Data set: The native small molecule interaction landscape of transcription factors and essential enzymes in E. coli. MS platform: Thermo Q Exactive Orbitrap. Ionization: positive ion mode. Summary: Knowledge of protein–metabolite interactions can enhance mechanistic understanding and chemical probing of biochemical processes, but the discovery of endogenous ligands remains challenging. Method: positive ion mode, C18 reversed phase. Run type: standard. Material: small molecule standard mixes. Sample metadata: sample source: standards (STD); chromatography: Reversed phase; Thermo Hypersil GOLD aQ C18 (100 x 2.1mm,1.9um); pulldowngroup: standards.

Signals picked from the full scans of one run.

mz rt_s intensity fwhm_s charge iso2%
273.018 69 6.4e4 6 - -
222.997 69 6.3e4 13 - -
214.996 69 6.1e4 5 - -
303.033 69 6.0e4 4 - -
168.970 69 5.8e4 6 - -
354.971 69 5.5e4 9 - -
276.946 69 4.9e4 17 - -
281.061 69 4.4e4 4 - -
283.000 69 4.2e4 4 - -
552.698 69 3.9e4 32 - -
466.821 69 3.6e4 28 - -
600.726 69 3.0e4 9 - -
223.964 69 2.9e4 16 - -
404.932 70 1.5e5 7 - -
334.908 70 4.6e4 29 - -
314.967 70 4.0e4 21 - -
363.861 71 4.3e4 39 - -
323.916 71 3.7e4 32 - -
400.863 71 3.3e4 20 - -
366.896 72 8.2e4 54 - -
325.910 72 3.9e4 26 - -
472.793 73 6.6e4 60 - -
303.905 73 6.3e4 86 - -
186.936 73 3.6e4 20 - -
179.000 73 3.2e4 16 - -
237.935 74 2.0e5 58 - -
338.900 74 8.6e4 69 - -
215.922 74 7.1e4 53 - -
442.843 74 5.8e4 57 - -
541.705 74 3.0e4 21 - -
234.952 75 2.1e5 99 - -
400.801 75 8.4e4 99 - -
395.850 75 8.3e4 56 - -
284.885 75 6.5e4 10 - -
480.768 75 6.4e4 58 - -
469.775 75 5.5e4 42 - -
341.900 75 5.4e4 43 - -
245.906 75 5.0e4 49 - -
212.964 75 4.6e4 36 - -
258.964 75 4.5e4 31 - -
453.774 75 4.1e4 41 - -
357.900 75 3.3e4 18 - -
381.871 75 3.1e4 18 - -
251.886 75 2.9e4 8 - -
372.869 76 2.3e5 63 - -
253.881 76 1.3e5 66 - -
184.969 76 9.3e4 64 - -
214.931 76 6.7e4 58 - -
369.850 76 6.4e4 58 - -
401.822 76 6.2e4 49 - -
570.714 76 4.0e4 41 - -
250.927 76 3.2e4 22 - -
267.897 77 3.8e5 100 - -
228.941 77 5.6e4 65 - -
438.826 77 5.4e4 52 - -
380.882 77 3.5e4 21 - -
431.900 78 3.3e4 7 - -
203.000 78 2.9e4 16 - -
353.849 79 9.1e4 100 - -
227.939 79 7.3e4 80 - -
355.871 79 4.3e4 41 - -
177.102 80 7.9e4 8 - -
265.901 80 5.8e4 93 - -
213.886 80 3.4e4 18 - -
248.879 80 3.3e4 21 - -
191.023 80 2.9e4 18 - -
383.811 81 1.8e5 91 - -
398.847 81 5.7e4 53 - -
293.897 81 4.5e4 42 - -
256.900 81 4.5e4 85 - -
264.913 81 4.4e4 20 - -
316.856 81 2.9e4 21 - -
249.042 82 4.9e4 53 - -
377.806 82 3.8e4 21 - -
334.809 82 3.6e4 21 - -
398.806 82 3.0e4 17 - -
342.819 83 5.1e4 115 - -
267.871 83 3.4e4 16 - -
286.880 83 3.2e4 13 - -
406.843 83 3.0e4 11 - -
206.888 84 7.4e4 112 - -
269.284 84 3.9e4 73 - -
288.867 84 3.1e4 15 - -
324.853 85 1.2e5 92 - -
308.901 85 1.1e5 71 - -
422.803 85 7.7e4 114 - -
450.777 85 7.4e4 47 - -
220.884 85 4.1e4 42 - -
241.955 85 3.9e4 95 - -
231.040 85 3.9e4 19 - -
182.953 85 2.9e4 6 - -
274.897 86 2.8e5 140 - -
197.891 86 2.1e5 113 - -
336.803 86 1.8e5 115 - -
162.878 86 1.4e5 132 - -
274.909 86 1.1e5 98 - -
284.884 86 7.1e4 49 - -
313.848 86 6.8e4 89 - -
219.876 86 5.9e4 128 - -
285.863 86 4.4e4 110 - -
467.747 86 3.7e4 22 - -
251.925 86 3.3e4 18 - -
447.348 86 3.2e4 6 - -
391.825 86 3.2e4 15 - -
225.132 86 3.2e4 9 - -
178.893 86 3.1e4 12 - -
235.170 86 2.9e4 8 - -
458.814 86 2.9e4 14 - -
295.892 87 3.4e5 101 - -
248.968 87 2.5e5 115 - -
226.894 87 2.5e5 111 - -
180.888 87 2.4e5 112 - -
258.902 87 1.9e5 142 - -
350.852 87 1.6e5 102 - -
402.831 87 6.8e4 57 - -
426.799 87 5.7e4 87 - -
347.817 87 5.1e4 91 - -
354.848 87 4.9e4 79 - -
379.806 87 4.7e4 52 - -
183.912 87 4.5e4 93 - -
406.793 87 4.0e4 39 - -
326.848 87 3.8e4 40 - -
225.886 87 3.2e4 18 - -
381.801 88 2.2e5 100 - -
312.889 88 9.1e4 96 - -
495.741 88 4.0e4 36 - -
660.309 88 3.8e4 15 - -
356.909 88 3.5e4 10 - -
215.902 88 3.4e4 18 - -
224.899 88 3.2e4 19 - -
194.118 89 8.6e4 78 - -
252.894 89 5.4e4 144 - -
334.877 89 4.7e4 99 - -
330.793 89 3.9e4 20 - -
280.935 89 3.3e4 12 - -
182.977 89 3.2e4 14 - -
422.839 89 3.0e4 9 - -
250.964 89 3.0e4 11 - -
362.872 90 1.9e5 102 - -
256.887 90 7.5e4 134 - -
496.713 90 7.1e4 87 - -
220.932 90 3.4e4 16 - -
262.917 90 3.2e4 17 - -
408.825 90 3.0e4 11 - -
239.947 91 5.0e4 72 - -
311.167 91 4.1e4 24 - -
282.950 91 3.2e4 10 - -
418.955 93 6.2e4 4 - -
283.017 93 5.5e4 5 - -
432.872 93 4.3e4 4 - -
247.038 94 3.8e5 5 - -
335.012 94 3.7e5 5 - -
241.011 94 3.4e5 4 - -
396.948 94 3.3e5 5 - -
310.861 94 2.7e5 6 - -
424.942 94 2.5e5 5 - -
542.878 94 2.4e5 5 - -
259.051 94 2.4e5 5 - -
369.108 94 2.4e5 4 - -
414.958 94 2.3e5 5 - -
263.055 94 2.2e5 4 - -
305.048 94 2.1e5 5 - -
250.988 94 2.1e5 5 - -
229.067 94 2.1e5 4 - -
426.909 94 2.1e5 5 - -
217.050 94 2.1e5 4 - -
292.035 94 2.1e5 4 - -
263.082 94 2.0e5 4 - -
408.898 94 2.0e5 5 - -
364.872 94 2.0e5 5 - -
275.015 94 2.0e5 4 - -
376.961 94 2.0e5 5 - -
363.007 94 1.9e5 5 - -
372.964 94 1.9e5 5 - -
299.049 94 1.8e5 4 - -
316.921 94 1.8e5 16 - -
313.064 94 1.8e5 4 - -
199.039 94 1.7e5 4 - -
326.959 94 1.7e5 4 - -
486.912 94 1.6e5 5 - -
420.945 94 1.6e5 5 - -
358.946 94 1.5e5 5 - -
160.055 94 1.5e5 4 - -
386.941 94 1.5e5 5 - -
249.103 94 1.5e5 5 - -
281.038 94 1.4e5 4 - -
344.970 94 1.4e5 4 - -
448.916 94 1.4e5 5 - -
464.961 94 1.4e5 5 - -
444.875 94 1.4e5 5 - -
363.965 94 1.3e5 5 - -
398.974 94 1.3e5 4 - -
265.013 94 1.3e5 5 - -
377.981 94 1.3e5 5 - -
531.011 94 1.2e5 4 - -
260.020 94 1.2e5 5 - -
326.906 94 1.2e5 5 - -
229.027 94 1.1e5 4 - -
430.905 94 1.1e5 5 - -
376.986 94 1.1e5 4 - -
